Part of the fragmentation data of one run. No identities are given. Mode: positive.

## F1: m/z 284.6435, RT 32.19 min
mz: 135.1481; 200.2147; 216.9876; 228.2777; 239.1905; 240.3049; 243.9604
Relative: 168; 584; 113; 792; 999; 481; 91

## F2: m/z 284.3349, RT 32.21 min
mz: 107.1173; 111.1063; 134.1473; 172.2129; 175.1797; 177.1522; 178.1167; 195.0800; 198.8981; 228.2220; 239.2117; 240.2417; 265.2736
Relative: 157; 359; 78; 999; 133; 219; 197; 340; 326; 473; 170; 176; 141

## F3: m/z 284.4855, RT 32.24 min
mz: 121.1136; 128.0852; 139.1173; 149.1169; 163.2106; 183.1483; 239.0029; 239.2449; 242.2730; 243.9294; 268.7680
Relative: 45; 154; 205; 133; 271; 338; 256; 999; 326; 237; 95

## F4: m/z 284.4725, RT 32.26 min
mz: 134.1143; 149.1796; 163.2097; 177.1793; 186.2387; 200.2189; 209.2421; 216.9963; 228.2881; 242.3046
Relative: 47; 242; 91; 145; 999; 724; 229; 197; 879; 376

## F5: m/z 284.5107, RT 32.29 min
mz: 158.1662; 172.2136; 179.2103; 186.2111; 209.1795; 216.9137; 228.2548; 239.1012; 239.2347; 242.2175
Relative: 510; 919; 40; 99; 301; 341; 999; 692; 206; 449

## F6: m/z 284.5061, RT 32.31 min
mz: 116.1315; 135.1796; 214.2732; 239.2798
Relative: 638; 269; 289; 999

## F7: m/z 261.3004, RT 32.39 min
mz: 164.0544; 183.1479; 191.1739; 215.2285; 243.3031
Relative: 879; 579; 49; 999; 200

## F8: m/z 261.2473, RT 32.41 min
mz: 149.0540; 173.1166; 201.1764; 215.2107; 219.9303; 243.2252
Relative: 728; 877; 126; 999; 476; 750

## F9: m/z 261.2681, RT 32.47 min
mz: 134.9955; 145.1482; 171.1470; 215.2015; 217.1480; 243.2450
Relative: 63; 262; 198; 263; 168; 999

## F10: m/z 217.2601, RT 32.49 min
mz: 81.2110; 174.9673; 177.0233
Relative: 408; 280; 999

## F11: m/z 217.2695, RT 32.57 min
mz: 81.1720; 91.1476; 148.9550; 197.9908
Relative: 999; 796; 200; 741

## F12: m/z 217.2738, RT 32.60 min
mz: 81.1674; 158.9598; 176.1404; 198.0224
Relative: 471; 645; 999; 516

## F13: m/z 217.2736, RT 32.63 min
mz: 81.0758; 152.9604; 157.1485; 170.1795; 170.9288; 175.0546; 176.1483; 185.1466; 188.1165; 193.1169; 193.8667
Relative: 461; 355; 284; 999; 156; 199; 104; 70; 128; 467; 384

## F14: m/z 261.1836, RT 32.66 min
mz: 201.0537; 215.1995
Relative: 207; 999

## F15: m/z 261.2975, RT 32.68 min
mz: 117.1483; 166.2107; 215.1708; 234.1753; 243.1131; 243.2600; 251.0863
Relative: 232; 284; 999; 467; 354; 39; 599

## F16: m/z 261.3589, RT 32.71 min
mz: 169.0858; 183.0574; 201.2104; 215.1868; 219.9296; 243.1486
Relative: 275; 292; 508; 999; 134; 866

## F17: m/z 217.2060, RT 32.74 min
mz: 81.1663; 193.9295
Relative: 42; 999

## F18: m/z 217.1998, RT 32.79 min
mz: 170.0834; 174.9921; 176.1478; 194.1166; 197.9578
Relative: 52; 537; 999; 106; 70

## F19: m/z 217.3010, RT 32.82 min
mz: 81.1643; 172.1167; 199.2104
Relative: 999; 574; 414

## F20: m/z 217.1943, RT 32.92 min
mz: 81.1165; 111.1159; 159.0791; 175.1104; 201.1161
Relative: 124; 96; 49; 999; 163

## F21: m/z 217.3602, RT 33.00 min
mz: 81.1225; 175.9915; 176.9566
Relative: 792; 778; 999

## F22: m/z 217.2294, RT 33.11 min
mz: 81.1139; 174.9915; 176.0203; 192.6979
Relative: 999; 482; 807; 187

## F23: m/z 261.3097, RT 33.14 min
mz: 187.1485; 201.0720; 203.1169; 215.2555; 217.1494; 224.8669; 243.2275
Relative: 244; 345; 156; 999; 243; 258; 855

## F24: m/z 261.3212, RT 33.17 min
mz: 173.1319; 187.1166; 197.1472; 201.1481; 203.1794; 215.1227; 225.1482; 243.1758
Relative: 281; 350; 162; 243; 999; 263; 207; 442

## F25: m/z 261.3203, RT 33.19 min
mz: 201.1540; 215.2367; 225.1477; 233.1792; 243.2148
Relative: 589; 662; 152; 164; 999

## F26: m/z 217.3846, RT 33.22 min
mz: 81.1224; 175.0237; 175.9921; 177.0837; 198.3666
Relative: 291; 269; 999; 67; 236

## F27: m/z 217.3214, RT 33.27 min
mz: 81.1151; 108.1152; 162.9927
Relative: 76; 65; 999

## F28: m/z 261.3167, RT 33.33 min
mz: 124.0235; 197.1879; 215.1776; 216.1477; 217.2420; 233.1164; 243.2689
Relative: 121; 999; 138; 72; 200; 259; 347

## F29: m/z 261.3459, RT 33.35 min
mz: 189.0544; 215.1940; 217.0857; 220.0546; 243.2171
Relative: 433; 983; 264; 360; 999

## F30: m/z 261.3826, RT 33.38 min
mz: 135.1781; 173.1479; 191.1488; 203.1590; 215.1296; 243.1647
Relative: 39; 154; 331; 89; 999; 359

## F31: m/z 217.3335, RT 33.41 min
mz: 81.2402; 155.2419; 176.1667
Relative: 999; 720; 52

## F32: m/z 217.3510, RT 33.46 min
mz: 158.9605; 175.8354; 176.0944; 195.1170
Relative: 542; 361; 30; 999

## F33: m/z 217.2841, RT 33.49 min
mz: 81.2055; 176.0793
Relative: 254; 999

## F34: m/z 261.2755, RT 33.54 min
mz: 171.1165; 197.1488; 215.2419; 243.1234
Relative: 183; 288; 564; 999

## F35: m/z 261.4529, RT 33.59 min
mz: 142.1159; 148.1794; 176.0542; 183.0233; 199.0929; 225.2108; 233.1116; 236.1498; 243.1735
Relative: 42; 147; 110; 161; 192; 164; 668; 140; 999

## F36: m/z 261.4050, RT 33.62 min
mz: 173.1403; 215.1963; 225.1168; 243.2104
Relative: 479; 999; 224; 362

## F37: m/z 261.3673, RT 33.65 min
mz: 192.9293; 194.0806; 215.1221; 219.0545; 220.0856; 229.1794; 243.1195
Relative: 155; 51; 999; 661; 483; 598; 665

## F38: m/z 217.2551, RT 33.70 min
mz: 81.1603; 91.0532; 142.2415; 175.0346; 210.2763
Relative: 75; 386; 700; 999; 749

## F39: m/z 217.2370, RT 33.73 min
mz: 157.0854; 170.2098; 173.1165; 175.0458; 198.1476
Relative: 164; 87; 207; 999; 155

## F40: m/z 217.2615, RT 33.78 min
mz: 81.1952; 91.1459
Relative: 999; 589

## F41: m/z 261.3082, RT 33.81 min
mz: 197.1795; 215.2352; 219.9581; 243.1702
Relative: 173; 371; 42; 999

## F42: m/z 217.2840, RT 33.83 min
mz: 81.1189; 158.8981; 161.0855
Relative: 369; 999; 537

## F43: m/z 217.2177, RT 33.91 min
mz: 135.1172; 148.0535; 159.1301; 173.1797; 175.0221
Relative: 572; 665; 633; 999; 467

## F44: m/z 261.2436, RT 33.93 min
mz: 134.9863; 169.1457; 193.9917; 197.1166; 215.1799; 243.1570
Relative: 31; 116; 196; 466; 360; 999

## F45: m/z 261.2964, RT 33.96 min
mz: 171.2109; 174.1158; 176.2105; 199.1781; 201.1791; 202.1796; 215.0866; 220.0221; 225.2413; 242.2454
Relative: 999; 210; 489; 155; 291; 448; 427; 165; 365; 759

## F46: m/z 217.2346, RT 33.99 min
mz: 91.0855; 148.9882; 170.9609; 172.1792; 174.9931; 194.0516
Relative: 999; 116; 772; 545; 328; 123

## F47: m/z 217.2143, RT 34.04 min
mz: 81.1046; 175.2417; 175.9607; 192.6478
Relative: 470; 330; 999; 357

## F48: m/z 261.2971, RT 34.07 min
mz: 178.1794; 197.1476; 215.2680; 242.9821; 243.1424
Relative: 797; 256; 999; 495; 180

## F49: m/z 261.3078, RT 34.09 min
mz: 125.0236; 163.0860; 199.1795; 203.1547; 219.9321; 225.1784; 243.1596; 251.2738
Relative: 391; 303; 206; 629; 75; 40; 999; 190

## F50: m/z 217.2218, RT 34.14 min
mz: 81.1401; 158.9234; 175.9293
Relative: 357; 60; 999

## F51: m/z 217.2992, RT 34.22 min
mz: 148.9013; 176.9176; 198.1169
Relative: 999; 32; 594

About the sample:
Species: Chlosyne lacinia
Preparation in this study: Freeze-dried samples extracted with MeOH:H2O 7:3 with hydrocortisone internal standard; C18 column, water/acetonitrile with 0.1% formic acid gradient; Bruker amaZon SL ion trap, positive mode.
Study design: Plant-insect interaction between Tithonia diversifolia and the butterfly Chlosyne lacinia was profiled by untargeted LC-MS/MS. Extracts of plant leaves and of insect feces, larvae, pupae, butterflies and eggs were compared to follow how plant metabolites are processed.
Extract: methanol:water 7:3
Method: positive mode, ion trap
Title: C.lacinia e T. diversifolia
Tags: LC-MS, Chlosyne lacinia, Tithonia diversifolia
